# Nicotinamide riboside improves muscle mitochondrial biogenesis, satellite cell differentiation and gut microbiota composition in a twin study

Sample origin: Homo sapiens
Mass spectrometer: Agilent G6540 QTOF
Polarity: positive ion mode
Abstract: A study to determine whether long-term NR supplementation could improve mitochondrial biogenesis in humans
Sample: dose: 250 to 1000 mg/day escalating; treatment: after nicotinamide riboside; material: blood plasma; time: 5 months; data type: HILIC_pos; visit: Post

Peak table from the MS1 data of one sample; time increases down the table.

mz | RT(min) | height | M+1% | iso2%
226.180 | 1.01 | 1.4e3 | - | -
410.289 | 1.01 | 1.2e3 | - | -
522.378 | 1.01 | 1.2e3 | - | -
239.149 | 1.01 | 1.1e3 | - | -
767.552 | 1.01 | 8.9e2 | - | -
309.297 | 1.01 | 6.4e2 | - | -
195.147 | 1.01 | 5.3e2 | - | -
166.122 | 1.01 | 4.3e2 | - | -
714.559 | 1.01 | 4.0e2 | - | -
100.112 | 1.02 | 8.3e2 | - | -
828.441 | 1.02 | 7.6e2 | - | -
365.347 | 1.02 | 5.6e2 | - | -
649.531 | 1.02 | 5.6e2 | - | -
830.436 | 1.02 | 5.3e2 | - | -
590.454 | 1.02 | 5.1e2 | - | -
410.350 | 1.02 | 5.1e2 | - | -
802.495 | 1.02 | 4.8e2 | - | -
793.590 | 1.02 | 4.6e2 | - | -
723.540 | 1.03 | 2.1e3 | - | -
1432.155 | 1.03 | 6.6e2 | 127 | 83
1485.128 | 1.03 | 6.2e2 | - | -
237.233 | 1.03 | 5.5e2 | - | -
803.664 | 1.03 | 5.0e2 | - | -
803.493 | 1.03 | 4.7e2 | - | -
440.386 | 1.03 | 4.0e2 | - | -
1461.136 | 1.04 | 8.2e2 | 76 | 69
1402.112 | 1.04 | 7.8e2 | 118 | -
173.164 | 1.04 | 7.2e2 | - | -
792.461 | 1.04 | 7.1e2 | 77 | 50
274.202 | 1.05 | 2.1e3 | - | -
739.516 | 1.05 | 1.4e3 | 57 | -
779.535 | 1.05 | 7.8e2 | - | -
398.374 | 1.05 | 7.7e2 | - | -
1392.121 | 1.05 | 7.6e2 | 74 | -
790.450 | 1.05 | 4.9e2 | - | -
791.453 | 1.05 | 4.7e2 | - | -
730.025 | 1.05 | 3.8e2 | - | -
394.207 | 1.06 | 8.9e2 | - | -
227.128 | 1.06 | 8.8e2 | - | -
64.015 | 1.06 | 5.7e2 | - | -
835.598 | 1.06 | 4.6e2 | - | -
699.543 | 1.07 | 2.2e3 | 52 | -
356.192 | 1.07 | 1.5e3 | - | -
1376.093 | 1.07 | 1.1e3 | 82 | -
105.034 | 1.07 | 5.5e2 | - | -
1390.108 | 1.07 | 4.8e2 | - | -
753.517 | 1.07 | 4.2e2 | - | -
113.107 | 1.08 | 8.6e2 | - | -
125.000 | 1.08 | 7.9e2 | - | -
829.681 | 1.08 | 5.8e2 | - | -
273.219 | 1.08 | 5.3e2 | - | -
157.170 | 1.08 | 5.1e2 | - | -
382.257 | 1.09 | 1.5e3 | - | -
248.168 | 1.09 | 1.3e3 | - | -
707.492 | 1.09 | 9.3e2 | - | -
713.499 | 1.09 | 8.6e2 | - | -
360.227 | 1.09 | 6.0e2 | - | -
157.134 | 1.09 | 5.8e2 | - | -
562.425 | 1.09 | 5.2e2 | - | -
829.673 | 1.09 | 4.6e2 | - | -
369.344 | 1.09 | 4.3e2 | - | -
211.144 | 1.09 | 3.9e2 | - | -
697.525 | 1.10 | 1.7e3 | 40 | -
370.248 | 1.10 | 1.2e3 | 37 | -
242.222 | 1.10 | 9.5e2 | - | -
227.170 | 1.10 | 9.4e2 | - | -
692.569 | 1.10 | 7.1e2 | - | -
122.056 | 1.10 | 6.4e2 | - | -
289.293 | 1.10 | 5.8e2 | - | -
351.331 | 1.10 | 5.5e2 | - | -
746.567 | 1.10 | 5.2e2 | - | -
262.253 | 1.10 | 5.1e2 | - | -
813.683 | 1.10 | 4.2e2 | - | -
414.300 | 1.11 | 2.3e3 | 39 | -
377.187 | 1.11 | 2.1e3 | - | -
199.133 | 1.11 | 8.0e2 | - | -
298.200 | 1.11 | 6.9e2 | - | -
585.476 | 1.11 | 5.5e2 | - | -
488.277 | 1.11 | 5.2e2 | - | -
498.397 | 1.11 | 4.9e2 | - | -
672.525 | 1.11 | 4.7e2 | - | -
109.076 | 1.11 | 4.0e2 | - | -
659.512 | 1.12 | 9.6e2 | - | -
381.340 | 1.12 | 6.5e2 | - | -
714.502 | 1.12 | 6.4e2 | - | -
155.117 | 1.12 | 5.8e2 | - | -
313.329 | 1.12 | 5.0e2 | - | -
308.295 | 1.13 | 2.0e3 | - | -
164.103 | 1.13 | 9.4e2 | - | -
281.222 | 1.13 | 9.1e2 | - | -
669.491 | 1.13 | 6.6e2 | - | -
229.196 | 1.13 | 6.0e2 | - | -
193.142 | 1.14 | 6.4e2 | - | -
243.206 | 1.14 | 5.4e2 | - | -
584.261 | 1.14 | 5.3e2 | - | -
251.154 | 1.14 | 5.0e2 | - | -
434.780 | 1.14 | 4.9e2 | 68 | -
245.091 | 1.14 | 4.7e2 | - | -
288.251 | 1.14 | 4.6e2 | - | -
365.345 | 1.14 | 4.1e2 | - | -
